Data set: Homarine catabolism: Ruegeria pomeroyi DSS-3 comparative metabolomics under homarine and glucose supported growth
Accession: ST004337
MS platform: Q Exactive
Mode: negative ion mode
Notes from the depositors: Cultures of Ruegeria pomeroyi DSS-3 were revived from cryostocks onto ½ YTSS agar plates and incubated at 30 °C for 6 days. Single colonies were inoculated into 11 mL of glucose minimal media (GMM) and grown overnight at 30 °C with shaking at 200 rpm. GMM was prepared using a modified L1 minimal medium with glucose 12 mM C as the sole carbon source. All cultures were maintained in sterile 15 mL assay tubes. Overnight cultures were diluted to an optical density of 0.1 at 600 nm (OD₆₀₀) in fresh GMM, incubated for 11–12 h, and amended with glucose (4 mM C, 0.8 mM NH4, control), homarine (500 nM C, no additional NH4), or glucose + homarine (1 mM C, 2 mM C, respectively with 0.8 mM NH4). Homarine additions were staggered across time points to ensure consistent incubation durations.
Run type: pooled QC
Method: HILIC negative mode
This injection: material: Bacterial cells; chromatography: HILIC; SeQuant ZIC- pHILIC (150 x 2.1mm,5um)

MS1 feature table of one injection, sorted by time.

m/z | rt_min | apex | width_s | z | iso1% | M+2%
117.0293 | 23.84 | 1.1e5 | 15 | - | - | -
250.9476 | 23.84 | 9.7e4 | 61 | - | - | -
64.0180 | 23.84 | 8.8e4 | 26 | - | - | -
226.8767 | 23.84 | 8.1e4 | 11 | - | - | -
149.0822 | 23.84 | 6.8e4 | 18 | - | - | -
166.9565 | 23.84 | 6.3e4 | 10 | - | - | -
260.0787 | 23.84 | 5.2e4 | 7 | - | - | -
248.0788 | 23.86 | 1.2e5 | 18 | - | - | -
119.0603 | 23.86 | 9.7e4 | 13 | - | - | -
143.0353 | 23.86 | 9.6e4 | 32 | - | - | -
101.9820 | 23.86 | 6.9e4 | 18 | - | - | -
185.0563 | 23.86 | 6.2e4 | 10 | - | - | -
104.0242 | 23.89 | 2.5e5 | 85 | - | - | -
145.0245 | 23.89 | 5.5e4 | 9 | - | - | -
229.0839 | 23.89 | 5.4e4 | 13 | - | - | -
131.0449 | 23.90 | 9.3e4 | 29 | - | - | -
61.0260 | 23.90 | 6.7e4 | 30 | - | - | -
123.8208 | 23.90 | 4.4e4 | 12 | - | - | -
164.0650 | 23.92 | 1.1e5 | 36 | - | - | -
164.0568 | 23.92 | 7.5e4 | 21 | - | - | -
151.0377 | 23.92 | 5.2e4 | 8 | - | - | -
134.0441 | 23.92 | 4.6e4 | 11 | - | - | -
230.1045 | 23.94 | 8.5e4 | 6 | - | - | -
122.9664 | 23.94 | 8.3e4 | 27 | - | - | -
234.0631 | 23.94 | 6.6e4 | 9 | - | - | -
106.0160 | 23.95 | 1.4e5 | 16 | - | - | -
83.0319 | 23.95 | 1.2e5 | 84 | - | - | -
139.0614 | 23.95 | 1.1e5 | 60 | - | - | -
84.0206 | 23.95 | 8.0e4 | 43 | - | - | -
107.0113 | 23.95 | 7.9e4 | 13 | - | - | -
201.0412 | 23.95 | 7.3e4 | 13 | - | - | -
139.0332 | 23.95 | 5.9e4 | 7 | - | - | -
215.0681 | 23.95 | 4.7e4 | 5 | - | - | -
144.0193 | 23.97 | 1.2e5 | 25 | - | - | -
61.9980 | 23.97 | 9.5e4 | 16 | - | - | -
194.0677 | 23.97 | 6.4e4 | 4 | - | - | -
167.0647 | 23.98 | 9.2e4 | 13 | - | - | -
202.0616 | 23.98 | 8.1e4 | 8 | - | - | -
181.0611 | 23.98 | 6.1e4 | 10 | - | - | -
111.0075 | 23.98 | 5.3e4 | 7 | - | - | -
241.0841 | 23.98 | 5.0e4 | 13 | - | - | -
124.0141 | 24.00 | 2.5e5 | 26 | - | - | -
214.0804 | 24.00 | 1.4e5 | 30 | - | - | -
108.0079 | 24.00 | 9.2e4 | 28 | - | - | -
137.0709 | 24.00 | 8.8e4 | 5 | - | - | -
68.0242 | 24.00 | 7.9e4 | 7 | - | - | -
250.0944 | 24.00 | 7.6e4 | 20 | - | - | -
124.0222 | 24.00 | 7.6e4 | 13 | - | - | -
82.0479 | 24.00 | 6.4e4 | 14 | - | - | -
199.0730 | 24.00 | 5.5e4 | 9 | - | - | -
222.0517 | 24.00 | 5.4e4 | 7 | - | - | -
61.0159 | 24.01 | 1.3e5 | 6 | - | - | -
204.0886 | 24.01 | 1.2e5 | 50 | - | - | -
235.0834 | 24.01 | 1.1e5 | 35 | - | - | -
162.0412 | 24.01 | 6.4e4 | 13 | - | - | -
123.8652 | 24.01 | 5.3e4 | 10 | - | - | -
236.0787 | 24.03 | 8.8e4 | 22 | - | - | -
247.0834 | 24.03 | 7.9e4 | 16 | - | - | -
61.0007 | 24.06 | 2.8e5 | 58 | - | - | -
106.0159 | 24.06 | 1.0e5 | 5 | - | - | -
231.0884 | 24.06 | 8.1e4 | 30 | - | - | -
157.0114 | 24.06 | 7.4e4 | 9 | - | - | -
251.0784 | 24.08 | 7.7e4 | 15 | - | - | -
229.0839 | 24.08 | 6.5e4 | 6 | - | - | -
112.9980 | 24.09 | 3.2e5 | 41 | - | - | -
61.0167 | 24.09 | 1.8e5 | 10 | - | - | -
95.0256 | 24.09 | 7.8e4 | 11 | - | - | -
63.9994 | 24.09 | 7.3e4 | 12 | - | - | -
115.0218 | 24.09 | 5.7e4 | 13 | - | - | -
84.0442 | 24.11 | 1.1e5 | 79 | - | - | -
204.0521 | 24.11 | 9.5e4 | 43 | - | - | -
200.0670 | 24.11 | 7.9e4 | 7 | - | - | -
196.0357 | 24.11 | 7.1e4 | 18 | - | - | -
201.0413 | 24.11 | 6.9e4 | 8 | - | - | -
406.9022 | 24.11 | 6.2e4 | 17 | - | - | -
185.0823 | 24.11 | 5.8e4 | 9 | - | - | -
146.0456 | 24.11 | 5.4e4 | 8 | - | - | -
227.0573 | 24.11 | 5.1e4 | 7 | - | - | -
166.0535 | 24.14 | 9.4e4 | 32 | - | - | -
161.0348 | 24.14 | 8.9e4 | 47 | - | - | -
155.0565 | 24.14 | 6.9e4 | 7 | - | - | -
61.0263 | 24.15 | 6.9e4 | 9 | - | - | -
106.0160 | 24.17 | 1.7e5 | 24 | - | - | -
151.0333 | 24.17 | 8.1e4 | 12 | - | - | -
152.0092 | 24.17 | 6.4e4 | 7 | - | - | -
82.9597 | 24.17 | 6.3e4 | 10 | - | - | -
61.0167 | 24.19 | 3.0e5 | 4 | - | - | -
94.0115 | 24.19 | 6.7e4 | 8 | - | - | -
149.0711 | 24.19 | 5.6e4 | 7 | - | - | -
262.0946 | 24.20 | 9.5e4 | 35 | - | - | -
250.9475 | 24.20 | 9.4e4 | 22 | - | - | -
125.0457 | 24.20 | 8.1e4 | 13 | - | - | -
124.0267 | 24.20 | 7.4e4 | 8 | - | - | -
157.0113 | 24.20 | 6.9e4 | 7 | - | - | -
226.8760 | 24.22 | 8.7e4 | 13 | - | - | -
84.0206 | 24.24 | 9.9e4 | 44 | - | - | -
77.0132 | 24.24 | 9.9e4 | 40 | - | - | -
101.9821 | 24.24 | 9.5e4 | 16 | - | - | -
139.0332 | 24.24 | 7.0e4 | 12 | - | - | -
124.0223 | 24.24 | 6.7e4 | 8 | - | - | -
